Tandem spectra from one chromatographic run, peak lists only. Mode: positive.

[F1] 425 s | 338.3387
83.0823 (27%)  85.0608 (8%)  86.1200 (9%)  97.0628 (21%)  98.9753 (11%)  109.1003 (13%)  110.8718 (8%)  111.1157 (15%)  112.1204 (12%)  121.0967 (16%)  125.1299 (16%)  128.0575 (8%)  150.8385 (9%)  153.1622 (15%)  156.1810 (13%)  158.9960 (13%)  171.1150 (9%)  254.1890 (9%)  277.2164 (28%)  283.1622 (11%)  296.3285 (13%)  299.2265 (8%)  319.2627 (10%)  322.3139 (8%)  336.0188 (12%)  336.2367 (9%)  338.3350 (100%)

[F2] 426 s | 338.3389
83.0844 (39%)  91.0509 (18%)  95.0862 (15%)  98.9766 (18%)  99.0753 (16%)  109.1024 (18%)  136.1161 (16%)  139.1473 (16%)  149.1267 (13%)  153.1226 (12%)  163.1446 (16%)  189.0507 (13%)  197.9694 (14%)  254.2419 (17%)  296.2947 (32%)  301.2587 (18%)  303.3069 (16%)  318.0705 (11%)  319.2624 (16%)  321.3255 (20%)  336.2502 (27%)  338.3388 (100%)

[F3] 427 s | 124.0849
113.9657 (5%)  124.0856 (100%)

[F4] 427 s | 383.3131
83.0605 (8%)  83.0836 (7%)  101.0768 (10%)  109.0624 (8%)  128.0281 (7%)  170.9597 (7%)  202.9613 (8%)  228.0373 (7%)  282.2320 (8%)  301.2608 (7%)  317.2713 (5%)  322.3110 (13%)  324.3223 (12%)  331.2618 (9%)  365.3078 (6%)  381.1884 (6%)  381.2249 (8%)  381.2571 (9%)  381.3389 (8%)  383.3147 (100%)

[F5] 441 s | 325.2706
180.0280 (5%)  193.9135 (7%)  261.2576 (9%)  263.1949 (6%)  282.2841 (10%)  291.2762 (7%)  307.1520 (8%)  307.2321 (8%)  323.1736 (5%)  323.2384 (7%)  323.3232 (7%)  325.2717 (100%)

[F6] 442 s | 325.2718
111.1165 (7%)  133.1005 (8%)  167.1369 (4%)  181.1575 (6%)  267.8931 (5%)  307.2623 (5%)  325.2705 (100%)

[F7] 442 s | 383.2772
109.0967 (5%)  127.1054 (5%)  155.0994 (7%)  181.1472 (8%)  183.0962 (8%)  198.1412 (10%)  219.1561 (6%)  227.1788 (8%)  237.0551 (8%)  254.1599 (4%)  283.1589 (5%)  325.3320 (5%)  337.2175 (5%)  338.3435 (4%)  350.1844 (5%)  365.2274 (5%)  366.2859 (7%)  367.3383 (12%)  381.1667 (9%)  381.2750 (8%)  381.3302 (6%)  383.2777 (100%)

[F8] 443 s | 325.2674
111.1026 (3%)  113.1302 (4%)  220.1757 (2%)  249.2492 (3%)  265.0855 (3%)  265.2873 (3%)  279.9182 (6%)  303.2682 (4%)  323.0927 (4%)  325.2686 (100%)

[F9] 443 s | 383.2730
107.0503 (8%)  109.0630 (9%)  145.0638 (5%)  155.1078 (7%)  229.1377 (6%)  233.1850 (6%)  259.0306 (7%)  277.1793 (14%)  281.1345 (7%)  301.8087 (7%)  324.1812 (7%)  324.2924 (6%)  324.3436 (6%)  366.2968 (7%)  381.2901 (6%)  381.3220 (9%)  383.2763 (100%)

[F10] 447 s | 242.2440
85.1004 (26%)  98.0582 (11%)  100.1183 (15%)  193.9588 (32%)  197.0926 (8%)  242.2476 (100%)

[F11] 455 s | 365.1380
89.0583 (86%)  111.0772 (74%)  125.9590 (54%)  186.9864 (100%)  221.2205 (71%)  341.1154 (80%)  359.8367 (71%)  363.2683 (57%)

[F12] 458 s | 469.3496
121.0986 (9%)  129.0903 (12%)  133.0994 (8%)  135.1113 (9%)  139.0323 (7%)  142.1357 (7%)  158.0848 (9%)  191.1800 (11%)  243.2110 (8%)  245.0888 (10%)  249.1473 (11%)  255.1725 (13%)  255.2077 (8%)  269.2264 (15%)  282.2772 (9%)  369.3559 (8%)  384.7372 (9%)  395.3239 (10%)  395.7547 (11%)  426.1902 (11%)  435.3247 (11%)  453.3364 (21%)  454.3464 (9%)  466.5414 (10%)  467.3309 (10%)  467.3722 (16%)  467.5391 (34%)  469.3505 (100%)

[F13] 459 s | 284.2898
137.1313 (74%)  159.0978 (62%)  171.1307 (74%)  182.1066 (56%)  208.8806 (46%)  209.1132 (56%)  224.8973 (62%)  227.1677 (41%)  233.8825 (54%)  240.1987 (56%)  242.2422 (100%)  242.8698 (44%)  248.2425 (59%)  259.8889 (51%)  265.1732 (54%)

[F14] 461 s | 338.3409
82.0748 (11%)  83.0529 (17%)  111.0782 (13%)  123.1135 (9%)  135.1171 (10%)  163.1447 (7%)  177.1664 (10%)  197.1534 (11%)  207.8849 (17%)  223.1249 (12%)  226.2106 (9%)  230.2125 (10%)  231.0954 (9%)  233.2226 (7%)  255.1338 (9%)  290.0658 (13%)  296.3369 (9%)  303.2958 (18%)  319.2753 (8%)  320.3236 (10%)  321.3257 (11%)  334.1074 (9%)  336.2242 (10%)  338.3446 (100%)

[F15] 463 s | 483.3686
92.9552 (11%)  96.0870 (12%)  97.1000 (17%)  117.0887 (14%)  125.0975 (30%)  133.0850 (7%)  143.1047 (10%)  169.0531 (11%)  175.1387 (8%)  181.0602 (8%)  185.1184 (8%)  189.1110 (16%)  201.1177 (8%)  217.1357 (8%)  240.2466 (7%)  271.2074 (10%)  286.2057 (9%)  348.3004 (8%)  425.3317 (10%)  436.3911 (9%)  479.0153 (11%)  480.2641 (8%)  480.3833 (9%)  480.5514 (8%)  481.2031 (10%)  481.2555 (9%)  481.3455 (41%)  483.3682 (100%)

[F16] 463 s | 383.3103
81.0676 (6%)  86.0582 (13%)  95.0790 (5%)  97.1008 (7%)  114.0925 (6%)  121.1046 (8%)  129.0503 (10%)  134.0195 (7%)  170.1481 (7%)  183.1342 (10%)  191.1780 (7%)  195.1409 (9%)  240.2216 (8%)  261.2353 (6%)  282.1398 (6%)  282.2634 (7%)  321.3230 (8%)  322.3011 (7%)  338.2963 (9%)  338.3403 (100%)  339.3163 (5%)  339.3556 (10%)  341.3282 (8%)  341.6528 (4%)  365.1309 (7%)  381.2006 (8%)  381.3277 (7%)  383.3068 (52%)

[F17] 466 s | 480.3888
83.0829 (100%)  97.0985 (38%)  99.0774 (36%)  125.0934 (86%)  133.0871 (67%)  139.0778 (50%)  145.9635 (32%)  159.1215 (45%)  171.1042 (89%)  177.1108 (39%)  189.1164 (68%)  227.1246 (86%)  229.1404 (42%)  239.1443 (58%)  241.2452 (44%)  279.1327 (33%)  325.1988 (32%)  344.8025 (55%)  423.2269 (26%)  428.3588 (32%)  435.3747 (85%)  436.3791 (29%)  459.3908 (32%)  460.3375 (36%)  461.3496 (33%)  463.3154 (33%)  465.3425 (52%)  478.3702 (32%)

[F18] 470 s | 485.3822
127.0718 (6%)  130.0441 (5%)  132.8792 (8%)  175.1256 (4%)  227.1310 (4%)  297.1722 (3%)  353.1910 (4%)  370.2836 (3%)  427.3443 (3%)  441.8627 (4%)  445.3594 (3%)  451.1750 (4%)  467.3203 (4%)  469.3362 (4%)  480.3717 (4%)  483.3714 (11%)  485.3778 (100%)

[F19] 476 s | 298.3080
97.1009 (4%)  126.1252 (5%)  172.0281 (4%)  183.0333 (4%)  213.2038 (4%)  239.2433 (4%)  246.2307 (4%)  256.1915 (5%)  256.2616 (97%)  257.2640 (14%)  258.2648 (9%)  280.2359 (5%)  280.3000 (4%)  296.2892 (8%)  298.3123 (100%)

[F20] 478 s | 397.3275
95.0500 (5%)  97.0982 (8%)  104.0685 (5%)  109.1012 (7%)  161.1285 (4%)  163.1115 (6%)  214.0426 (5%)  299.1687 (17%)  327.2929 (4%)  395.3695 (10%)  397.3276 (100%)

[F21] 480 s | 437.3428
84.0814 (7%)  89.0585 (8%)  97.0971 (7%)  98.9826 (8%)  109.0989 (8%)  111.1181 (10%)  134.0899 (9%)  151.1457 (7%)  156.1373 (8%)  162.1325 (8%)  163.1464 (8%)  174.0902 (8%)  185.1349 (8%)  186.0776 (9%)  209.1375 (10%)  219.0054 (7%)  229.1496 (8%)  231.0392 (8%)  348.3425 (12%)  357.1495 (10%)  401.3866 (7%)  418.3361 (9%)  419.3917 (15%)  420.3607 (10%)  420.3895 (8%)  423.2202 (9%)  435.3109 (14%)  437.3409 (100%)

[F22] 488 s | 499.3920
105.0674 (11%)  134.0902 (6%)  167.1048 (8%)  184.8915 (8%)  203.1284 (8%)  215.0036 (9%)  245.1321 (6%)  259.2076 (8%)  261.1098 (10%)  271.0090 (6%)  283.2263 (8%)  299.1849 (9%)  307.1816 (8%)  339.2877 (7%)  383.3252 (6%)  399.2870 (9%)  403.2182 (10%)  419.3463 (8%)  423.0489 (8%)  441.3124 (7%)  457.1564 (7%)  457.3549 (8%)  471.3241 (6%)  496.4005 (6%)  496.8419 (8%)  497.3198 (7%)  497.3761 (11%)  499.3971 (100%)

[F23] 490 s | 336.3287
135.1150 (5%)  140.1027 (10%)  168.1419 (3%)  207.2079 (6%)  290.8769 (3%)  298.3167 (4%)  308.9114 (6%)  325.0645 (5%)  336.3240 (100%)

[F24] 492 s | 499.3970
81.0706 (4%)  87.0436 (4%)  92.1050 (3%)  93.0685 (5%)  109.0656 (3%)  115.0680 (3%)  118.1115 (5%)  153.0051 (5%)  229.1401 (5%)  268.7792 (3%)  285.2791 (3%)  300.7837 (3%)  306.2697 (3%)  309.0309 (3%)  334.2401 (3%)  339.1409 (4%)  411.3087 (6%)  426.1297 (4%)  433.3475 (3%)  441.2405 (4%)  466.4028 (4%)  475.3791 (4%)  479.3609 (3%)  482.3623 (3%)  496.3686 (4%)  497.2357 (8%)  497.3758 (3%)  499.3958 (100%)

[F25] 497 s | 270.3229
83.0858 (40%)  163.1834 (38%)  199.1480 (100%)  207.1961 (40%)  230.1319 (31%)  239.0769 (56%)  245.9565 (58%)  254.2356 (54%)

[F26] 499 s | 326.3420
88.0759 (6%)  99.0296 (6%)  139.1143 (8%)  162.8919 (6%)  284.9125 (7%)  289.3054 (8%)  307.2560 (6%)  324.3279 (6%)  326.3436 (100%)

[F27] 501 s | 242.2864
85.0990 (10%)  155.1822 (3%)  181.0517 (5%)  181.1104 (4%)  183.1274 (3%)  226.9400 (4%)  242.2843 (100%)

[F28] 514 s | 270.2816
85.0921 (100%)  167.1408 (72%)  208.0741 (67%)  226.2572 (87%)

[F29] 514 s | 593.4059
99.0812 (8%)  99.1131 (6%)  111.1108 (11%)  113.1301 (6%)  117.0889 (10%)  118.0882 (7%)  170.1982 (8%)  171.1373 (16%)  175.1324 (14%)  177.1277 (8%)  195.1050 (9%)  195.1493 (9%)  203.1253 (6%)  211.1346 (6%)  228.1279 (7%)  229.1597 (6%)  281.1056 (8%)  282.2749 (8%)  285.2804 (20%)  302.2880 (7%)  310.3090 (32%)  312.3088 (7%)  327.3366 (10%)  383.3105 (6%)  384.7380 (6%)  566.9014 (7%)  591.4450 (10%)  593.4116 (100%)

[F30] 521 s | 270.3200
107.0829 (89%)  197.0912 (100%)  221.0594 (70%)

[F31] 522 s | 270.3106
85.0988 (50%)  141.0968 (45%)  174.0166 (43%)  207.2066 (48%)  214.1790 (61%)  252.2111 (100%)

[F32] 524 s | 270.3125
85.0973 (20%)  215.1759 (4%)  221.1271 (5%)  230.8157 (6%)  270.3143 (100%)

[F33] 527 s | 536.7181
87.0427 (9%)  95.0844 (8%)  108.0880 (16%)  117.0906 (27%)  137.0574 (10%)  137.1019 (10%)  140.0756 (9%)  165.0922 (12%)  175.1202 (10%)  189.9542 (7%)  203.0492 (8%)  226.0464 (10%)  231.1722 (8%)  233.1661 (15%)  234.1797 (8%)  281.2889 (23%)  282.2784 (100%)  283.2861 (13%)  284.2852 (10%)  299.3044 (24%)  301.2329 (11%)  310.3033 (7%)  427.2726 (10%)  428.2396 (14%)  445.2730 (10%)  447.2853 (8%)  505.3500 (8%)  519.3198 (9%)

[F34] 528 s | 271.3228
107.0000 (49%)  111.1157 (21%)  121.0150 (25%)  135.0056 (34%)  186.9738 (21%)  208.0045 (31%)  208.1309 (21%)  211.1645 (25%)  242.9453 (36%)  271.3199 (100%)

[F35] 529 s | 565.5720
135.0805 (10%)  157.0954 (10%)  181.9424 (10%)  186.1277 (18%)  207.0983 (11%)  234.1807 (10%)  262.2407 (9%)  275.1950 (8%)  275.2478 (8%)  281.2885 (11%)  282.2774 (100%)  283.2855 (26%)  283.3285 (12%)  284.2852 (8%)  287.8101 (8%)  293.2220 (13%)  299.3017 (34%)  309.3243 (28%)  310.3085 (52%)  311.3160 (59%)  327.3384 (12%)  328.3421 (22%)  385.2383 (10%)  429.2876 (10%)  505.7483 (8%)  562.3299 (15%)  563.3467 (24%)  563.4051 (18%)

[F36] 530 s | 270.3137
85.0995 (4%)  141.0914 (5%)  153.1644 (4%)  164.1411 (5%)  172.0881 (3%)  198.1008 (5%)  225.1841 (3%)  235.1323 (3%)  268.2651 (5%)  270.3118 (100%)

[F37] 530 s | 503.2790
87.0386 (9%)  89.0568 (5%)  118.0699 (7%)  142.9502 (8%)  157.1230 (6%)  182.1273 (7%)  211.1314 (9%)  285.2726 (10%)  316.2523 (6%)  409.3211 (8%)  421.3162 (8%)  444.8923 (6%)  458.2827 (10%)  459.1281 (11%)  496.8296 (5%)  501.3340 (10%)  501.3693 (5%)  503.2852 (100%)

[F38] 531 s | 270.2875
85.0992 (100%)  123.1126 (33%)  128.0605 (73%)  149.0943 (46%)

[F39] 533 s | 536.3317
123.1183 (15%)  176.7887 (15%)  223.0610 (11%)  224.0604 (11%)  225.0448 (11%)  233.1695 (14%)  251.0456 (12%)  253.0461 (13%)  280.3130 (10%)  281.2886 (15%)  282.2790 (100%)  283.2826 (28%)  291.2168 (10%)  299.2992 (16%)  313.2690 (10%)  366.2438 (11%)  371.0990 (14%)  404.9720 (8%)  405.2633 (10%)  421.2264 (47%)  422.2286 (14%)  434.2369 (9%)  452.7264 (9%)  477.3027 (30%)  478.3035 (11%)  479.8110 (8%)  490.2639 (9%)  533.4853 (8%)

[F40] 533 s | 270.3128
85.1028 (6%)  92.0568 (7%)  112.1180 (7%)  158.1520 (6%)  196.1319 (4%)  212.1976 (5%)  254.2483 (4%)  270.3140 (100%)

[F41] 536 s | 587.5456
81.0298 (4%)  95.0822 (3%)  109.0884 (3%)  139.1144 (3%)  156.1430 (4%)  157.1154 (3%)  226.9112 (4%)  228.1674 (3%)  259.2533 (3%)  263.1099 (3%)  265.2723 (3%)  270.3172 (3%)  275.1362 (3%)  275.9758 (3%)  295.2177 (3%)  395.3530 (4%)  397.3381 (3%)  413.5046 (3%)  487.3183 (3%)  499.2715 (3%)  558.0085 (6%)  561.3646 (3%)  565.8829 (3%)  584.4163 (3%)  584.5396 (3%)  585.3581 (3%)  585.4594 (19%)  587.5514 (100%)

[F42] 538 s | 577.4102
79.0551 (10%)  110.1028 (6%)  140.0664 (7%)  141.0729 (8%)  145.0667 (8%)  158.0454 (13%)  169.1019 (7%)  183.1012 (7%)  185.1480 (6%)  238.2228 (7%)  247.2068 (6%)  261.1483 (7%)  282.2794 (7%)  299.1847 (6%)  313.2888 (7%)  321.1668 (6%)  327.2213 (7%)  345.2960 (6%)  369.6509 (10%)  391.3098 (6%)  401.2842 (7%)  470.9051 (6%)  549.8489 (12%)  561.4642 (10%)  574.8881 (11%)  574.9462 (9%)  575.5150 (10%)  577.4062 (100%)

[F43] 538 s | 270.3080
83.0770 (46%)  88.0736 (92%)  131.1054 (100%)  148.0829 (78%)  161.1304 (49%)  226.0745 (54%)  253.1100 (62%)

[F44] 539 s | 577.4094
90.9769 (5%)  113.1307 (5%)  118.0877 (8%)  133.0841 (5%)  157.1209 (13%)  177.0952 (4%)  183.0897 (4%)  186.1237 (5%)  191.8975 (4%)  195.0978 (5%)  248.8597 (8%)  259.9915 (7%)  261.1681 (5%)  282.2808 (9%)  284.2251 (5%)  294.2181 (6%)  299.3114 (4%)  310.3134 (7%)  411.1480 (5%)  441.2135 (6%)  504.1167 (6%)  574.3412 (6%)  574.3837 (6%)  574.4156 (14%)  574.9297 (6%)  575.3428 (10%)  575.4121 (15%)  577.4045 (100%)

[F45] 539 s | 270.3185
140.0442 (65%)  171.0815 (68%)  186.0937 (71%)  206.1516 (100%)  241.7723 (94%)  251.1589 (71%)  254.2580 (87%)

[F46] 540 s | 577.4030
87.0424 (7%)  95.0823 (13%)  117.0874 (17%)  149.1334 (9%)  195.1024 (6%)  227.1247 (5%)  235.1644 (6%)  238.8838 (6%)  254.9805 (10%)  255.1615 (7%)  255.2684 (8%)  282.2783 (10%)  284.2839 (8%)  293.2800 (6%)  297.2851 (6%)  299.1863 (8%)  302.7090 (7%)  308.2874 (8%)  311.1383 (9%)  313.2663 (9%)  405.2949 (7%)  467.3699 (6%)  574.3633 (13%)  574.5120 (7%)  575.3007 (9%)  575.3735 (16%)  575.4188 (28%)  577.4077 (100%)

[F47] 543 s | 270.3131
97.0639 (2%)  123.1154 (2%)  163.1432 (2%)  213.1213 (4%)  225.1156 (2%)  226.2216 (2%)  228.2274 (2%)  251.1238 (2%)  268.2232 (3%)  268.2946 (3%)  270.3163 (100%)

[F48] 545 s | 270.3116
86.1007 (7%)  99.1157 (10%)  228.2352 (8%)  230.2281 (4%)  268.1936 (6%)  270.3125 (100%)

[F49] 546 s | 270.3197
99.1139 (78%)  127.1457 (56%)  141.0528 (67%)  147.0773 (69%)  185.0571 (56%)  209.1157 (97%)  233.8903 (75%)  242.1518 (47%)  252.0297 (100%)

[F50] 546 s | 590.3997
101.0750 (3%)  101.0959 (2%)  117.0890 (5%)  122.1067 (3%)  176.9193 (3%)  215.1475 (4%)  227.1245 (2%)  272.9045 (4%)  281.1703 (3%)  310.2456 (2%)  310.3079 (17%)  311.3205 (3%)  318.2050 (3%)  329.3493 (2%)  381.7433 (4%)  407.3320 (3%)  420.1295 (3%)  447.2993 (2%)  534.2963 (3%)  585.3440 (3%)  587.3013 (4%)  587.5480 (100%)  588.3116 (3%)  588.3652 (4%)  588.4009 (5%)  588.5524 (63%)  588.8915 (6%)  590.4018 (19%)

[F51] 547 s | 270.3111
85.1007 (56%)  96.0732 (100%)  133.1042 (62%)  147.0797 (71%)  228.2432 (91%)  241.1646 (94%)

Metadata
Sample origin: Homo sapiens
Mass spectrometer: maXis
Study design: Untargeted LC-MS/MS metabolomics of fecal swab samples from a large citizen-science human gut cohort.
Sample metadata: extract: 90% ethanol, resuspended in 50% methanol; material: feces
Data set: AmericanGut3K dataset
Repository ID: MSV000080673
